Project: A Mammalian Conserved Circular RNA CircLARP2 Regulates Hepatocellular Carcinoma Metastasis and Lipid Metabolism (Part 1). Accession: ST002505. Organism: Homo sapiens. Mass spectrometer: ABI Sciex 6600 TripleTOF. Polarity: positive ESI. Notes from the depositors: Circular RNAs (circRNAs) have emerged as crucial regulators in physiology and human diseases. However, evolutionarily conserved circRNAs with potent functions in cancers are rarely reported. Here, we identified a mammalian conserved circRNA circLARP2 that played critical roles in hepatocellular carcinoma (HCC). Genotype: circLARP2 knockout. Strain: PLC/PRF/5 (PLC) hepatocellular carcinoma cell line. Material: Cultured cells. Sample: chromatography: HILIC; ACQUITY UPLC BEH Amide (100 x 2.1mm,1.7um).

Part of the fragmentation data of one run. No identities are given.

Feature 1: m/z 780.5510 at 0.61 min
86.097:2 184.076:54 597.481:4 639.510:2 639.531:1 639.560:2 650.423:2 721.478:6 770.553:2 770.596:4 778.135:1 780.560:100

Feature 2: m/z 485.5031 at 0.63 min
133.099:4 228.237:5 256.266:100 284.298:5 312.330:3 374.371:4 485.508:12

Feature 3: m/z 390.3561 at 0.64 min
44.046:2 45.033:2 67.054:2 69.067:2 71.087:2 87.039:2 88.073:2 90.052:5 132.102:7 149.019:5 160.045:5 217.064:5 256.260:5 274.271:5 284.296:21 292.296:20 312.135:7 312.150:5 316.284:10 328.323:50 355.287:5 390.354:100

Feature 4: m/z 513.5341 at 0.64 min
45.035:5 89.055:5 133.087:11 228.230:11 228.245:5 256.258:81 257.264:5 283.264:5 284.270:16 284.294:100 312.318:5 312.336:11 328.305:5 390.335:11 390.354:5 513.530:45

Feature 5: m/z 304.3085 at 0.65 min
43.053:4 57.073:4 58.068:24 69.062:2 70.065:7 70.070:2 71.067:6 71.088:4 88.073:7 89.081:4 91.052:57 103.089:4 106.082:6 107.089:4 108.093:4 201.182:4 212.238:26 242.245:4 260.284:4 286.302:28 288.295:6 304.309:100

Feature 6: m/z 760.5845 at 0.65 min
184.074:70 760.581:100

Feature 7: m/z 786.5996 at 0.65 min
86.096:1 184.074:55 760.597:7 786.607:100

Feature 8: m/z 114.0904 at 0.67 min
41.042:79 42.035:12 43.019:4 43.055:37 44.015:100 44.053:12 54.039:4 55.019:32 55.054:42 56.049:4 58.068:4 67.058:12 68.053:12 69.069:60 70.063:12 72.077:8 77.039:86 79.056:56 81.057:8 96.081:16 97.067:8 114.091:41

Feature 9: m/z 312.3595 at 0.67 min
55.054:4 57.066:8 59.045:4 60.083:8 81.071:4 83.091:8 95.089:4 101.060:4 102.094:4 103.070:4 145.088:4 149.023:4 271.273:4 312.356:100

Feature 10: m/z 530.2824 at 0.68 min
46.060:50 103.039:100 119.080:50 133.097:50 147.111:50 149.093:50 164.007:100 256.266:50 367.276:50 389.242:50 389.267:100 389.297:100 474.301:50

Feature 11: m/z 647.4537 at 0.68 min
184.074:100 441.293:100

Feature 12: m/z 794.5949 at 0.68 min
124.995:11 184.076:66 185.084:11 219.179:6 611.537:6 651.528:11 652.518:6 652.547:6 653.509:22 653.560:50 653.585:11 735.489:11 776.522:6 784.551:17 784.606:22 784.633:6 794.596:100

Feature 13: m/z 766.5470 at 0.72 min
164.006:12 184.078:58 269.226:6 339.275:6 364.237:6 385.288:12 625.517:100 663.430:6 663.459:12 707.537:6 723.448:6 723.497:12 748.547:12

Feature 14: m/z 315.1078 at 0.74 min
43.054:33 57.066:33 58.075:67 71.087:33 87.045:33 124.117:33 149.031:33 159.099:100 184.080:67 184.099:33 212.080:67 240.062:67 240.077:67 272.097:33 283.077:100 283.096:33 297.300:33 297.327:33 315.106:100

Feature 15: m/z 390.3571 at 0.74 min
45.035:9 57.066:9 71.049:9 81.063:9 89.056:9 90.060:9 97.107:18 123.122:9 126.022:36 132.102:9 135.112:9 146.110:9 149.019:18 163.150:9 256.248:18 281.250:18 284.301:27 292.301:46 316.324:36 328.315:59 328.338:18 390.351:100

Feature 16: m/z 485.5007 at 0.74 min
77.034:4 78.045:4 91.054:11 91.063:4 105.063:4 133.100:100 147.079:7 149.091:7 256.237:4 256.257:49 256.287:4

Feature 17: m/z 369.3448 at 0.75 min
67.050:50 69.067:50 70.062:50 71.084:50 81.063:50 89.059:50 90.053:50 91.052:50 95.081:100 97.068:50 97.095:50 107.079:50 116.039:100 123.120:50 135.118:100 150.136:50 162.026:50 163.150:50 185.074:100 191.064:50 219.075:100 222.038:100

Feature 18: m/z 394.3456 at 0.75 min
83.086:6 89.055:6 133.086:6 187.081:6 195.111:6 323.252:6 376.250:13 377.259:100

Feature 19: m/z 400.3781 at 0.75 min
87.045:25 89.061:50 131.059:25 305.996:25 338.328:100 382.323:25 382.356:25 382.372:25 382.397:25

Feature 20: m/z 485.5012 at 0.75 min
91.056:32 105.067:19 123.075:6 131.082:6 133.100:100 147.077:6 171.099:6 256.267:36 284.294:6

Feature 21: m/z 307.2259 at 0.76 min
57.030:50 67.054:50 95.080:50 100.079:50 121.094:50 158.057:50 159.112:50 165.128:100 173.121:50 189.062:50 289.217:50

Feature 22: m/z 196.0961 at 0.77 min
65.037:3 81.071:4 91.052:100 95.051:2 107.051:6 109.061:4 119.051:46 121.024:3 121.061:3 122.034:2 136.072:57 137.061:56 147.045:3 151.075:2

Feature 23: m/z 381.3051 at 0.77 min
81.076:23 95.078:23 105.069:23 109.098:23 131.080:23 133.099:23 135.113:35 154.116:23 159.113:23 171.156:23 185.124:23 187.149:23 199.148:23 210.188:47 249.179:23 301.248:23 311.244:23 329.232:35 329.248:100 329.271:47 346.283:35 347.257:47

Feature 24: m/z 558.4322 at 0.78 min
256.262:100 329.324:50

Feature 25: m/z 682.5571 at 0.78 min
264.260:100 264.278:67 490.488:33 502.461:33 502.512:33 504.527:33 520.512:33

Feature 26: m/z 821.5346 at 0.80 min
184.074:100 339.285:50 385.279:50

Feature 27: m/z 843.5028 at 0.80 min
459.243:50 505.231:50 843.505:100

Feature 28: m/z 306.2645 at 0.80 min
70.066:33 88.073:33 132.095:33 146.116:33 200.192:33 244.228:100

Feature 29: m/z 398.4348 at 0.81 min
149.028:100

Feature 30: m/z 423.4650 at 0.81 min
45.031:50 69.066:100 81.067:50 89.060:100 95.045:50 97.102:50 111.112:50 129.131:50 149.016:100 149.035:50 179.066:50 314.281:100 398.442:50

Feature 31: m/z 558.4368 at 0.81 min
133.087:4 256.255:13 256.267:9 399.000:4 417.270:4 417.322:4 423.464:4 556.680:4 558.435:100

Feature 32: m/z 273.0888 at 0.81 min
67.052:33 91.051:33 131.086:33 156.077:33 231.135:33 232.162:33 255.251:100

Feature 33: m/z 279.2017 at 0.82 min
57.071:8 81.066:3 121.029:5 141.066:3 149.021:100 201.042:8

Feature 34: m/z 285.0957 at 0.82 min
43.053:33 45.034:100 57.030:33 57.072:100 60.052:33 69.069:33 85.103:33 88.071:33 90.057:33 95.088:33 97.100:33 140.070:33 149.014:33 149.026:33 150.052:33 171.090:67 242.089:33 268.973:33 285.093:33

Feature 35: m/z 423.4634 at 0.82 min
71.087:9 89.059:9 133.092:9 149.016:9 276.101:9 357.350:9 371.273:9 423.461:100

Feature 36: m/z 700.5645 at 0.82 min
184.066:33 264.260:33 311.256:100 337.259:67 337.269:33 337.287:33 339.308:33 364.245:33 390.260:33 390.277:33 423.473:33 502.480:33 520.480:33 659.263:33 682.516:67 682.553:67

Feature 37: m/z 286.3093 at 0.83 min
43.054:33 44.048:67 45.032:67 57.067:100 62.058:33 71.088:67 83.078:33 85.097:33 86.053:33 109.101:33 230.252:67 242.282:33 268.245:33 268.291:100 268.309:67

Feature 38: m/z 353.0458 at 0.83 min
69.067:33 154.117:67 154.128:67 271.076:100 273.065:33 273.100:67 289.067:33

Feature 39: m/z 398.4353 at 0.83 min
256.255:100 353.055:100

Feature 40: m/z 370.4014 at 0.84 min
46.061:6 83.053:12 83.083:6 88.071:6 89.061:12 93.069:12 95.084:18 109.093:6 115.033:6 121.105:6 133.087:6 135.115:6 145.098:6 163.048:6 175.101:6 202.210:6 213.169:6 222.046:6 230.245:6 243.083:6 243.098:6 370.407:100

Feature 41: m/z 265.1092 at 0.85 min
43.052:33 55.055:67 57.069:33 69.069:67 72.044:67 73.024:33 81.044:33 81.071:67 93.065:33 93.073:67 95.084:67 97.098:67 100.072:67 107.082:33 109.104:33 116.048:33 121.100:33 122.068:33 123.078:100 131.083:33 139.095:67 149.081:33

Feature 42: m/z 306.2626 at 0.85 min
70.067:60 88.075:20 132.099:40 146.109:20 146.122:20 200.196:40 200.206:40 244.230:100 306.261:60

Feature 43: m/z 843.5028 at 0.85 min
184.068:7 504.337:7 505.208:15 505.243:30 783.551:7 783.587:7 825.490:15 843.501:100

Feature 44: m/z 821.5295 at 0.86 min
184.076:100 185.069:17 311.227:17 339.285:34 339.293:17 385.243:17 385.263:34 557.257:17 680.554:17 680.576:34 785.500:17 803.529:17 804.542:17 804.597:17 821.530:68

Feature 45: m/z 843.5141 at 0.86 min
184.072:11 459.255:11 505.224:22 505.243:33 783.528:11 783.567:11 784.519:11 821.522:11 821.631:11 825.579:11 843.509:100

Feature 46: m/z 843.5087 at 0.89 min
184.074:67 358.371:100 505.215:67 505.237:67 783.560:33 840.871:33

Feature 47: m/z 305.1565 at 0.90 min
45.034:67 69.075:67 88.077:100 90.073:33 91.054:33 92.053:33 93.072:33 101.076:33 107.080:33 108.089:33 109.089:33 109.102:33 172.073:33 213.238:67 245.224:33 285.311:33 287.304:67

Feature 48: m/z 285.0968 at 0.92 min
57.070:33 81.068:33 89.056:33 91.056:33 95.082:67 97.068:33 107.089:33 159.092:33 171.080:33 186.094:33 186.106:33 212.082:33 214.099:100 242.091:100 257.099:33 267.074:33 285.100:67

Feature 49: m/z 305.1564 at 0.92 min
57.071:100 88.073:100 89.078:100 104.044:100

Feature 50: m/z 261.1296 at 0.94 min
55.056:50 69.034:50 70.062:100 79.055:50 81.035:100 81.068:50 87.096:50 91.051:50 95.084:50 107.045:50 107.082:50 121.018:50 126.034:50 133.095:50 136.069:50 141.061:100 141.076:100 141.081:50 146.056:100 151.048:50 169.072:50 197.055:50

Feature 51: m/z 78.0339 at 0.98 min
51.024:100

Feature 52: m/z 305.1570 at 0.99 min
45.033:50 74.059:100 81.071:50 88.075:50 91.058:50 92.057:50 111.116:50 123.052:50 161.098:50 248.090:50 257.268:50

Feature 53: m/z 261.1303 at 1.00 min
70.062:100 70.072:50 119.081:50 133.089:50 136.061:50 141.074:100 146.054:50 152.062:50 152.991:50 174.047:50 197.049:50 233.128:50 243.113:50

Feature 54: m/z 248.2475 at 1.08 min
41.037:50 42.029:50 70.063:100 84.082:50 86.989:50 88.074:50 90.076:100 102.091:50 104.058:50 108.090:50 125.025:100 141.059:50 144.073:50 169.043:50 230.222:50

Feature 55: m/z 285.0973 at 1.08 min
45.033:31 46.039:10 59.050:10 83.087:10 89.057:21 91.064:10 122.067:10 156.060:10 156.076:10 159.083:10 171.084:21 185.101:10 186.104:21 199.089:21 212.087:10 214.091:100 214.103:64 242.085:41 242.105:31 268.093:10 268.114:10

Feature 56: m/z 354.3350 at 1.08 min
81.063:8 88.081:15 89.060:8 100.023:8 106.086:23 115.039:8 255.087:8 261.022:8 271.072:8 273.081:8 310.310:8 336.305:8 336.336:15 354.337:100

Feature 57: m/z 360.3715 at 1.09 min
57.072:36 58.071:12 70.063:12 87.044:12 88.072:12 91.047:12 91.056:12 95.089:12 106.082:12 119.083:12 269.104:12 338.323:24 338.351:12 342.365:24 356.337:97 356.350:100

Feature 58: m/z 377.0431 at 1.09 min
303.203:100 360.097:100 360.372:100 360.399:100

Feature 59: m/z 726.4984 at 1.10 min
106.089:9 146.985:5 337.277:9 339.277:5 340.355:9 357.250:5 358.369:100 361.264:9 362.263:5 362.274:5 363.254:9 363.291:23 363.310:5 364.242:5 365.257:5 388.256:9 390.280:5 390.302:5 543.484:5 585.511:9 667.439:9 667.472:14

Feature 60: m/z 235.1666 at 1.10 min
43.022:100 84.051:100 91.051:100 101.067:100 111.045:100 133.100:100 147.058:100 220.124:100 223.107:100 223.960:100 224.118:100 225.838:100 226.971:100

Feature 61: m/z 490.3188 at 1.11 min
59.045:15 87.041:30 89.055:45 103.073:30 133.087:100 147.094:30 147.104:15 177.104:15 177.116:30 351.325:15 402.367:15 417.230:15 473.292:15

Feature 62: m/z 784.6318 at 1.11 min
60.081:2 86.100:4 184.076:100 185.075:4 185.082:2 186.064:2 601.484:2 643.526:2 724.491:2 725.414:2 725.456:4 725.486:8 725.520:6 725.532:4 725.558:2 741.455:2 767.426:4 767.461:2 782.195:4

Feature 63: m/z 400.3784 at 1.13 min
59.047:2 69.064:2 70.057:2 85.027:7 88.072:11 89.061:15 95.086:2 102.087:2 114.067:2 132.095:2 133.086:9 145.069:2 150.110:2 150.124:2 175.092:2 261.021:2 297.290:2 302.285:2 306.000:2 338.346:100 364.344:4 382.363:9
